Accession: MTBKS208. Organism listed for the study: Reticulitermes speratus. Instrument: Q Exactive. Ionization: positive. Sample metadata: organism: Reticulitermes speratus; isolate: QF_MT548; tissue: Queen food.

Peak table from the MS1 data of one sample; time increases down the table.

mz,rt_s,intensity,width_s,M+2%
239.128,2632,2.8e4,68,-
305.236,2635,3.2e4,41,-
646.759,2635,3.2e4,214,-
562.797,2636,5.8e4,35,-
341.956,2636,2.7e4,299,-
445.833,2636,2.6e4,25,-
511.800,2638,3.4e4,87,-
496.808,2638,3.4e4,66,-
452.833,2638,2.3e4,28,-
287.243,2642,2.8e4,62,-
305.269,2644,4.1e4,49,-
304.287,2644,3.8e4,19,-
236.113,2645,5.5e4,980,-
304.179,2649,4.8e4,67,-
527.775,2649,2.4e4,104,-
304.303,2652,1.1e5,27,-
304.225,2652,7.3e4,54,-
546.823,2652,4.9e4,100,-
287.274,2652,3.0e4,66,-
484.781,2652,2.8e4,58,-
349.850,2652,2.7e4,58,-
630.784,2652,2.5e4,6,-
698.255,2652,2.3e4,25,-
416.374,2654,4.0e4,13,-
283.936,2654,3.6e4,15,-
239.200,2654,3.5e4,44,-
304.272,2656,1.2e5,152,-
304.313,2656,4.8e4,20,-
614.484,2656,3.2e4,53,-
304.162,2656,2.3e4,19,-
305.236,2657,3.9e4,37,-
626.236,2657,2.8e4,16,-
224.100,2657,2.3e4,57,-
658.511,2661,2.8e4,101,-
379.014,2661,2.6e4,10,-
461.981,2661,2.3e4,20,-
468.807,2669,3.0e4,207,-
287.186,2670,3.0e4,73,-
578.771,2672,3.7e4,47,-
287.174,2672,3.3e4,7,-
